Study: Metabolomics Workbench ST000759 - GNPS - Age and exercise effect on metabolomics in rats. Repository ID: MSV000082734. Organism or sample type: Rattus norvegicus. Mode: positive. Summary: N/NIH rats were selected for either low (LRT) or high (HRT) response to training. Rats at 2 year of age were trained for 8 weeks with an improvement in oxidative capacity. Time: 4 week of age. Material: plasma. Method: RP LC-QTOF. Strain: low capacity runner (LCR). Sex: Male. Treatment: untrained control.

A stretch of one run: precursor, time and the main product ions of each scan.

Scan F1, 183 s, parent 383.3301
100.112:2, 323.175:1, 323.226:100, 341.231:2, 383.332:34

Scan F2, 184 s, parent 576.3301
119.085:30, 133.065:6, 199.111:1, 235.148:2, 237.165:2, 243.100:2, 263.126:9, 307.118:5, 397.196:11, 411.179:7, 529.587:2, 531.271:100, 559.380:3, 576.332:48

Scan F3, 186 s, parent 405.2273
59.062:2, 239.119:3, 253.257:1, 256.973:2, 323.227:1, 327.282:1, 342.337:2, 344.194:1, 345.215:14, 345.305:7, 347.217:2, 388.187:1, 405.229:100

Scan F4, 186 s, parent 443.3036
309.209:14, 323.225:100, 341.237:2, 383.246:19, 383.283:4

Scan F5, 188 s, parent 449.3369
59.063:36, 104.992:8, 147.020:1, 215.088:1, 243.022:2, 315.225:6, 329.240:3, 356.075:3, 366.222:1, 367.281:100, 389.256:35, 393.062:1, 449.335:74

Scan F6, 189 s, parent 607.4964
323.144:1, 323.225:100, 341.237:4, 487.225:1, 607.494:85

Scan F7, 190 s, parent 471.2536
127.013:1, 165.032:1, 166.035:1, 272.266:1, 323.228:5, 327.257:1, 327.287:5, 328.293:38, 351.248:1, 411.235:1, 411.283:2, 413.262:3, 436.289:30, 454.300:12, 456.321:1, 469.751:1, 471.256:100

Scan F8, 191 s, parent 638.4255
59.063:16, 419.235:1, 475.295:1, 509.211:1, 526.188:1, 578.280:1, 581.246:2, 582.229:1, 582.252:1, 593.354:2, 621.305:2, 621.326:1, 636.383:1, 638.426:100

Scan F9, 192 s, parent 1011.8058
309.210:4, 383.248:2, 401.256:1, 635.491:2, 653.501:3, 667.517:88, 727.465:1, 727.539:11, 951.700:2, 951.795:1, 1011.809:100

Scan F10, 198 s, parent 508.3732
86.102:1, 88.113:54, 100.113:1, 102.130:1, 118.121:11, 119.081:1, 135.086:4, 167.994:2, 191.110:3, 224.022:3, 239.148:1, 297.272:1, 413.273:2, 421.262:2, 435.245:1, 448.232:3, 448.328:3, 473.230:4, 473.287:1, 490.383:2, 491.285:1, 491.353:2, 508.374:100

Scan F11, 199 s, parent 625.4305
223.050:1, 235.102:1, 271.199:1, 413.272:3, 453.119:2, 459.299:1, 461.239:1, 505.174:1, 509.183:3, 521.206:3, 521.225:3, 565.172:2, 565.247:16, 565.370:1, 607.260:1, 607.469:1, 608.476:1, 625.434:100

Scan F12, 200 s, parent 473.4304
59.062:7, 88.114:7, 301.142:5, 353.240:3, 390.217:1, 413.266:100, 414.277:1, 415.272:3, 438.357:1

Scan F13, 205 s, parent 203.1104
82.997:59, 83.007:10, 101.008:65, 101.950:6, 143.016:3, 143.053:100, 161.071:14, 161.099:7, 203.114:47

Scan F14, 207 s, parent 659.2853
89.062:2, 597.237:6, 659.280:100

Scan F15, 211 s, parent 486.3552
88.113:23, 100.110:1, 204.097:1, 217.970:3, 322.034:2, 383.262:1, 399.216:4, 426.068:1, 426.330:15, 451.337:2, 471.333:18, 486.356:100

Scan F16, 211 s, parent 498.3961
88.111:1, 100.114:1, 202.122:1, 218.153:6, 327.291:2, 328.267:2, 342.292:2, 344.936:1, 372.251:3, 372.964:11, 399.246:3, 413.266:4, 416.278:1, 427.364:1, 438.174:1, 438.246:3, 438.294:4, 440.292:3, 445.364:4, 454.338:2, 463.101:2, 463.374:9, 480.374:2, 481.331:4, 481.375:1, 483.363:10, 486.966:1, 498.394:100

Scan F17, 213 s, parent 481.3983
59.064:2, 88.113:34, 89.117:17, 90.118:5, 126.058:1, 133.084:2, 140.148:2, 169.024:6, 183.071:1, 223.071:2, 254.998:2, 282.048:2, 327.290:34, 360.923:4, 361.012:2, 373.980:4, 380.270:6, 394.219:1, 394.238:2, 421.235:7, 421.275:19, 421.305:2, 463.313:8, 463.394:3, 464.381:2, 464.403:25, 481.402:100

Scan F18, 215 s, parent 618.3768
88.113:24, 185.085:1, 228.266:1, 353.184:1, 413.272:1, 498.224:1, 558.198:1, 558.230:1, 559.168:2, 600.461:1, 601.357:1, 616.416:1, 618.377:100

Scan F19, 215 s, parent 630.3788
83.087:1, 88.114:1, 100.113:10, 119.085:7, 133.063:2, 177.118:1, 184.072:2, 235.138:1, 235.157:1, 240.225:1, 243.103:1, 263.127:1, 307.119:1, 321.157:1, 397.199:4, 411.186:3, 480.186:1, 531.272:44, 570.220:6, 595.437:1, 630.379:100

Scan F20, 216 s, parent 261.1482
96.958:11, 96.999:11, 98.976:100, 99.013:14, 99.973:11, 99.981:5, 102.125:14, 122.976:8, 133.103:16, 139.006:4, 139.993:21, 140.964:13, 140.986:4, 141.002:19, 141.034:21, 156.970:9, 159.000:14, 159.030:69, 159.966:9, 160.033:18, 174.058:5, 200.064:30, 200.977:8, 201.012:10, 201.052:20, 201.087:15, 244.199:6

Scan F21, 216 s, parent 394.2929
71.089:4, 84.079:4, 88.114:8, 100.113:3, 113.133:3, 123.036:4, 127.087:3, 149.022:48, 150.026:62, 151.029:65, 152.034:16, 167.035:9, 168.037:4, 169.033:10, 170.040:7, 195.120:18, 247.122:4, 266.254:4, 271.978:5, 281.157:7, 282.159:7, 282.175:7, 289.985:5, 293.161:4, 333.969:13, 376.326:5, 377.320:21, 394.296:100

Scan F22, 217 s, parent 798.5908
113.134:3, 149.023:23, 167.034:7, 261.148:4, 279.159:9, 391.284:100, 408.309:2, 798.583:16

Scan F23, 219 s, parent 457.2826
59.063:1, 88.112:3, 155.031:4, 173.041:9, 191.027:2, 285.167:13, 289.099:1, 323.226:81, 337.242:40, 345.158:2, 345.170:2, 355.244:1, 367.252:2, 396.274:2, 397.292:100, 401.221:8, 401.247:2, 415.303:1, 457.283:94

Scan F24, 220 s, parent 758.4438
88.113:8, 133.083:1, 184.073:17, 219.170:1, 281.048:2, 309.275:3, 310.285:1, 326.974:1, 698.199:1, 723.537:1, 740.516:1, 756.116:1, 758.449:100

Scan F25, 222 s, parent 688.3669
89.060:5, 105.069:6, 133.086:19, 177.111:10, 221.141:7, 227.133:7, 265.165:4, 269.122:6, 271.147:7, 283.174:5, 285.171:6, 309.278:4, 391.278:13, 431.229:31, 459.283:6, 503.301:66, 511.249:10, 549.251:4, 549.285:6, 551.283:25, 625.422:6, 628.338:7, 671.288:4, 671.337:47, 671.371:5, 671.480:6, 671.514:4, 688.357:100

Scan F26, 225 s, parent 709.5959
59.051:1, 117.090:4, 175.133:8, 233.172:5, 291.217:4, 309.276:1, 349.258:1, 425.310:100, 647.354:2, 692.564:32, 709.591:54

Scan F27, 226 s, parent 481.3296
88.112:9, 89.117:4, 123.120:2, 169.026:5, 187.032:1, 253.255:2, 257.000:3, 271.258:3, 327.289:100, 421.273:7, 421.299:1, 463.319:2, 481.329:18

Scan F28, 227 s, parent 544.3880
88.113:11, 135.083:3, 154.048:3, 154.100:3, 154.121:8, 173.099:3, 184.071:14, 227.084:4, 227.097:2, 413.266:6, 467.334:3, 484.119:6, 485.274:1, 509.326:4, 509.375:3, 526.324:10, 544.385:100

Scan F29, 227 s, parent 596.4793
60.082:1, 88.112:2, 100.114:2, 102.127:20, 133.081:1, 223.051:3, 229.155:3, 237.066:5, 261.104:1, 293.131:3, 327.204:2, 335.176:4, 437.122:1, 467.135:15, 515.481:1, 523.192:8, 523.209:11, 543.479:4, 561.470:2, 561.480:2, 561.496:1, 578.381:1, 579.262:100, 579.326:2, 579.486:6, 594.536:3, 596.486:77

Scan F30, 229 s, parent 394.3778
57.074:2, 59.063:100, 72.093:3, 84.081:2, 88.113:3, 89.063:2, 113.131:3, 127.084:2, 133.086:3, 149.023:31, 150.025:40, 151.028:43, 152.030:16, 167.034:2, 168.035:5, 169.039:8, 170.039:3, 177.106:2, 195.122:10, 263.149:2, 279.154:2, 281.164:4, 282.164:3, 334.338:2, 349.331:2, 352.204:3, 377.326:10, 394.378:98

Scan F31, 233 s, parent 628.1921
73.049:2, 147.065:1, 149.046:1, 207.032:7, 223.064:26, 241.074:4, 265.020:1, 266.998:19, 281.050:20, 297.081:7, 341.017:17, 355.070:87, 371.101:100, 389.112:2, 429.090:15, 445.120:27, 568.261:1, 577.127:2, 593.157:9, 611.166:7, 611.331:2, 628.194:74

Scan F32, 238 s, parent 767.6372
59.051:1, 117.091:4, 175.133:7, 233.174:6, 291.216:5, 349.260:1, 483.351:100, 750.380:1, 750.604:36, 767.632:65

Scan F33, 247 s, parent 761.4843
179.107:4, 203.142:2, 219.174:80, 632.325:1, 688.398:3, 744.456:10, 761.485:100

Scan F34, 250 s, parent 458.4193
88.079:1, 88.113:99, 155.031:5, 156.033:3, 173.045:6, 174.050:3, 285.166:4, 286.173:5, 360.958:1, 397.289:2, 397.301:11, 398.297:46, 399.243:2, 399.334:2, 423.359:3, 423.385:1, 441.319:3, 458.419:100

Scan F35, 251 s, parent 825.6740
59.051:1, 117.092:4, 175.132:7, 233.175:6, 291.216:5, 349.258:3, 407.301:1, 541.394:100, 808.648:35, 825.674:78

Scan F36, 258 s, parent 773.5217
133.088:1, 184.073:5, 219.179:1, 309.279:5, 310.288:2, 339.008:1, 383.160:1, 383.307:1, 383.340:1, 414.260:2, 414.280:1, 436.345:1, 628.428:1, 649.798:2, 710.445:1, 711.725:2, 713.386:1, 713.433:1, 717.365:2, 737.301:1, 742.744:1, 755.503:1, 755.555:1, 764.991:1, 767.795:1, 768.728:1, 769.253:2, 773.530:100

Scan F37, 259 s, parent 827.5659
89.060:2, 100.114:5, 149.025:2, 184.070:2, 283.263:1, 309.280:19, 310.277:3, 391.283:1, 391.299:3, 392.282:2, 413.266:2, 436.342:16, 437.190:7, 437.207:5, 437.346:15, 490.389:4, 542.413:2, 703.751:2, 767.440:1, 767.464:2, 810.578:2, 810.684:3, 818.778:3, 819.020:5, 823.036:3, 823.271:9, 823.536:8, 827.560:100

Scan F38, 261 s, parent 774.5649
184.073:21, 756.548:93, 774.559:100

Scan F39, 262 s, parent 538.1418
147.060:1, 190.999:3, 207.032:52, 209.013:2, 223.063:100, 225.036:3, 265.018:3, 281.050:87, 283.048:1, 297.078:13, 299.061:14, 326.963:2, 397.356:1, 415.038:2, 417.850:1, 431.064:2, 503.108:11, 505.087:2, 521.120:40, 538.146:40

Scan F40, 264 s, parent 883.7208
117.091:4, 175.132:7, 233.173:6, 291.217:4, 349.258:3, 407.303:2, 465.342:1, 599.435:100, 866.692:33, 883.718:95

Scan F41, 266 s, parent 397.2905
57.071:1, 59.063:58, 60.065:8, 60.083:8, 83.088:1, 88.114:2, 97.100:2, 102.131:1, 123.122:1, 135.115:1, 137.142:2, 155.032:10, 173.041:15, 177.162:1, 216.959:2, 239.124:1, 256.964:1, 285.167:13, 296.200:1, 303.303:2, 321.315:8, 337.189:1, 337.307:2, 338.341:47, 339.341:5, 352.358:2, 380.178:1, 397.294:100

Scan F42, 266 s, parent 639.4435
203.142:1, 219.175:15, 223.048:1, 271.209:1, 280.117:1, 301.079:2, 301.133:2, 321.034:2, 378.087:1, 413.269:1, 453.119:1, 454.123:2, 454.140:2, 509.189:3, 510.186:7, 519.360:1, 535.288:4, 566.250:11, 577.182:1, 579.184:1, 579.289:1, 579.322:2, 598.413:3, 621.299:1, 621.427:1, 622.312:100, 622.422:2, 639.446:18

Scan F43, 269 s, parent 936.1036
133.089:18, 177.111:7, 195.118:7, 300.215:8, 309.279:100, 310.282:24, 353.294:7, 360.322:11, 375.203:14, 459.280:7, 463.258:5, 635.356:6, 740.522:6, 811.598:5, 874.147:9, 875.462:5, 895.481:7, 924.926:7, 927.608:5, 927.840:5, 930.252:42, 930.581:30, 931.363:7, 931.589:26, 931.838:19, 932.093:5, 932.122:7, 936.099:92

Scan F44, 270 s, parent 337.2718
59.066:18, 84.083:18, 97.101:33, 109.097:21, 142.061:31, 201.048:37, 236.142:41, 238.145:10, 254.148:100, 279.097:33, 295.137:23, 295.180:79, 295.208:34, 320.301:53, 337.274:48

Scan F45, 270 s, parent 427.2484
88.114:13, 89.117:7, 90.092:1, 90.120:3, 162.969:1, 164.985:9, 178.962:1, 179.000:15, 194.995:1, 195.006:1, 203.127:1, 247.060:12, 321.311:1, 322.310:2, 327.222:2, 329.149:8, 339.340:3, 344.161:2, 344.994:7, 361.328:3, 391.256:2, 410.410:3, 427.249:100

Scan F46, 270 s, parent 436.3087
57.072:1, 71.086:3, 98.975:2, 113.131:3, 121.030:1, 149.023:57, 153.055:2, 167.033:12, 261.148:3, 279.158:10, 281.170:3, 309.204:1, 324.226:4, 338.241:1, 352.257:2, 374.273:10, 376.288:100, 380.277:1, 391.283:60, 400.336:2, 418.348:1, 419.162:6, 419.303:1

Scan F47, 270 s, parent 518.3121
100.114:3, 180.979:13, 313.270:2, 323.226:1, 360.323:65, 376.293:2, 416.301:1, 417.259:4, 458.289:15, 500.345:2, 518.312:100

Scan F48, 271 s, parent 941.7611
117.091:3, 175.133:6, 233.173:5, 291.216:4, 349.257:3, 407.301:3, 465.340:2, 657.476:95, 924.728:31, 941.756:100

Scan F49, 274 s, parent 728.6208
71.087:1, 113.135:3, 149.023:30, 167.034:10, 184.081:2, 261.152:5, 279.159:12, 309.275:4, 310.280:3, 338.100:1, 338.340:2, 391.285:100, 605.282:1, 643.294:7, 693.453:2, 693.529:2, 710.535:5, 710.591:2, 719.956:2, 724.211:6, 728.616:6

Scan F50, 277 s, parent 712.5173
88.113:21, 89.116:4, 90.118:1, 133.086:1, 309.279:1, 365.236:1, 565.257:1, 621.312:7, 625.409:1, 643.286:5, 650.711:1, 654.387:2, 654.419:1, 694.364:12, 695.372:1, 695.521:1, 710.129:1, 712.516:100

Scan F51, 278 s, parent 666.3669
223.052:1, 271.204:1, 279.113:2, 335.177:2, 433.154:3, 453.122:3, 509.183:12, 565.247:8, 621.309:100, 666.366:97
